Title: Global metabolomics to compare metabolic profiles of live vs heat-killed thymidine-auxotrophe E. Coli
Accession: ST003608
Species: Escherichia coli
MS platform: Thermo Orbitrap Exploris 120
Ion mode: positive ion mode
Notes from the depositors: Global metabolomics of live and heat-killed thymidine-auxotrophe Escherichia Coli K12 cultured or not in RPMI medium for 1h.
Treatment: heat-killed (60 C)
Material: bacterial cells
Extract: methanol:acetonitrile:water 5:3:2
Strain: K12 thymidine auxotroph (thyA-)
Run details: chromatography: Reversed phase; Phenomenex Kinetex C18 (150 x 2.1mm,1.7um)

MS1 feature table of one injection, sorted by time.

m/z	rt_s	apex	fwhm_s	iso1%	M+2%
190.978	214	4.2e4	27	-	-
470.436	214	4.1e4	5	-	-
186.981	215	8.3e5	42	6	-
142.991	215	8.6e4	56	-	-
186.077	215	3.6e4	9	-	-
112.520	215	1.9e5	5	-	-
682.556	215	5.2e4	8	-	-
100.014	216	3.5e4	5	-	-
610.184	216	4.3e5	11	52	35
97.076	217	7.9e5	3	-	-
126.103	217	6.7e5	3	6	-
128.118	217	5.9e5	1	-	-
112.087	217	4.7e5	4	-	-
87.092	217	3.6e5	1	-	-
138.103	217	3.0e5	3	-	-
140.118	217	1.6e5	1	-	-
150.103	217	1.6e5	10	-	-
98.072	217	1.4e5	4	-	-
152.118	217	1.1e5	4	-	-
137.082	217	1.0e5	4	-	-
169.145	217	9.4e4	4	-	-
125.107	217	9.1e4	3	-	-
154.098	217	8.4e4	9	-	-
170.092	217	8.3e4	5	-	-
176.106	217	8.1e4	6	-	-
72.081	217	6.2e4	9	-	-
100.063	217	5.7e4	12	-	-
101.108	217	5.5e4	9	-	-
117.066	217	5.4e4	12	-	-
70.065	217	4.1e4	8	-	-
156.113	217	4.1e4	4	-	-
154.117	217	3.8e4	4	-	-
123.079	217	3.5e5	5	-	-
148.087	217	1.1e5	10	-	-
183.088	217	4.1e4	9	-	-
149.095	217	4.1e4	5	-	-
143.082	217	3.5e4	11	-	-
140.068	217	1.2e5	21	-	-
188.093	217	1.4e5	9	-	-
256.131	217	4.6e4	3	-	-
194.092	217	4.5e4	4	-	-
270.146	217	3.8e4	2	-	-
163.098	218	7.4e5	10	-	-
179.093	218	2.6e5	10	-	-
175.098	218	1.9e5	4	-	-
189.113	218	1.0e5	9	-	-
152.082	218	9.2e4	11	-	-
181.145	218	9.1e4	5	-	-
231.135	218	8.9e4	9	-	-
96.068	218	8.3e4	3	-	-
181.108	218	7.6e4	9	-	-
219.135	218	7.2e4	5	-	-
208.156	218	7.2e4	5	-	-
220.156	218	6.7e4	8	-	-
227.104	218	5.4e4	3	-	-
245.151	218	5.2e4	5	-	-
235.167	218	5.0e4	3	-	-
258.146	218	4.9e4	8	-	-
152.101	218	4.2e4	14	-	-
222.171	218	4.0e4	4	-	-
211.119	218	3.8e4	4	-	-
204.088	218	3.7e4	9	-	-
220.119	218	4.5e4	6	-	-
158.092	218	3.6e4	4	-	-
191.093	218	4.8e4	10	-	-
112.520	218	1.3e5	1	-	-
115.050	219	1.6e5	6	-	-
164.043	219	8.4e4	5	-	-
166.117	219	3.9e4	10	-	-
554.393	219	1.2e5	5	-	-
531.408	219	2.0e5	4	27	-
670.468	219	1.5e5	4	54	-
689.496	219	4.8e4	5	-	-
721.479	219	4.8e4	2	-	-
371.163	220	2.5e5	6	21	-
675.423	220	1.4e5	3	35	-
184.889	220	1.3e5	5	-	-
553.390	220	3.9e5	5	-	-
462.852	220	1.1e5	4	-	-
178.159	220	7.8e4	27	-	-
507.138	220	6.4e4	5	-	-
698.499	220	1.6e5	4	49	-
175.098	220	1.2e5	1	-	-
793.758	220	5.7e4	6	-	-
394.864	220	4.8e4	4	-	-
575.125	220	4.2e4	2	-	-
429.121	220	3.8e4	5	-	-
576.466	220	1.3e5	3	41	-
439.150	220	1.1e5	5	-	-
772.274	220	7.2e4	5	57	-
75.100	220	5.5e4	5	-	-
298.882	220	4.8e4	4	-	-
116.144	221	5.7e5	4	8	-
326.877	221	2.2e5	5	-	-
766.536	221	1.3e5	7	-	-
316.848	221	1.2e5	4	-	-
634.876	221	1.1e5	3	-	-
558.857	221	7.4e4	2	-	-
456.839	221	6.2e4	3	-	-
851.592	221	6.2e4	4	-	-
228.956	221	5.5e4	4	-	-
598.827	221	5.2e4	2	-	-
105.043	221	4.7e4	4	-	-
853.598	221	4.6e4	4	-	-
747.575	221	4.6e4	14	-	-
204.175	221	4.5e4	6	-	-
280.097	221	4.4e4	18	-	-
524.826	221	4.2e4	3	-	-
306.819	221	3.9e4	2	-	-
203.086	221	3.8e4	3	-	-
666.814	221	3.8e4	2	-	-
782.601	221	3.4e5	6	-	-
566.889	221	2.3e5	3	-	-
123.965	221	1.6e5	4	-	-
354.895	221	1.5e5	3	-	-
342.869	221	1.2e5	3	-	-
530.839	221	9.8e4	3	-	-
243.942	221	9.6e4	5	-	-
320.864	221	9.4e4	4	-	-
118.123	221	8.9e4	4	-	-
546.831	221	8.6e4	3	-	-
480.841	221	8.5e4	3	-	-
548.828	221	6.7e4	2	-	-
107.967	221	6.2e4	4	-	-
378.822	221	5.0e4	2	-	-
588.798	221	4.7e4	2	-	-
230.894	221	4.4e4	4	-	-
770.851	221	4.4e4	1	-	-
379.916	221	4.3e4	3	-	-
922.589	221	4.1e4	3	-	-
311.929	221	4.1e4	3	-	-
318.845	221	3.8e4	4	-	-
437.875	221	3.8e4	1	-	-
294.939	221	8.5e5	4	6	-
420.885	221	5.1e5	3	8	32
352.898	221	4.7e5	3	-	-
498.901	221	4.1e5	3	-	-
488.873	221	3.4e5	2	-	-
284.910	221	3.4e5	4	-	-
136.112	221	2.5e5	44	11	-
229.137	221	2.4e5	54	-	-
148.112	221	1.7e5	16	-	-
103.956	221	1.3e5	5	-	-
206.894	221	1.2e5	4	-	-
252.876	221	1.1e5	4	-	-
490.869	221	1.1e5	3	-	-
698.474	221	1.0e5	18	-	-
388.851	221	8.0e4	4	-	-
108.081	221	7.9e4	7	-	-
208.891	221	7.6e4	4	-	-
692.835	221	7.3e4	3	-	-
167.118	221	6.6e4	4	-	-
242.848	221	6.5e4	4	-	-
760.823	221	6.3e4	3	-	-
452.823	221	5.8e4	3	-	-
520.810	221	5.5e4	3	-	-
148.935	221	5.3e4	5	-	-
446.888	221	5.2e4	2	-	-
186.009	221	5.2e4	2	-	-
616.816	221	5.1e4	2	-	-
682.806	221	4.9e4	2	-	-
918.576	221	4.8e4	5	-	-
164.107	221	4.6e4	5	-	-
446.810	221	4.3e4	2	-	-
774.274	221	3.7e4	3	-	-
430.914	221	7.7e5	3	8	-
176.143	221	5.1e5	90	13	-
121.966	221	2.8e5	4	-	-
556.860	221	2.4e5	2	-	-
410.856	221	2.0e5	3	-	-
164.143	221	1.9e5	63	-	-
242.925	221	1.6e5	3	-	-
141.102	221	1.6e5	20	-	-
194.118	221	1.5e5	4	-	-
624.848	221	1.4e5	2	-	-
80.948	221	1.4e5	4	-	-
223.180	221	1.4e5	6	-	-
344.866	221	9.5e4	3	-	-
614.819	221	8.8e4	2	-	-
702.864	221	7.7e4	3	-	-
171.993	221	6.4e4	2	-	-
400.827	221	5.5e4	2	-	-
239.175	221	5.2e4	13	-	-
470.812	221	5.2e4	3	-	-
276.878	221	5.0e4	4	-	-
840.560	221	4.9e4	4	-	-
626.845	221	4.7e4	2	-	-
447.904	221	4.4e4	2	-	-
468.815	221	4.3e4	2	-	-
124.112	221	4.2e4	17	-	-
79.029	221	4.1e4	4	-	-
84.737	221	4.1e4	5	-	-
411.304	221	4.0e4	1	-	-
698.255	221	3.8e4	4	-	-
86.097	221	3.8e4	3	-	-
536.803	221	3.8e4	1	-	-
846.574	221	3.6e4	4	-	-
740.521	222	4.9e5	5	40	14
762.503	222	2.2e5	4	41	-
757.609	222	2.2e5	5	-	-
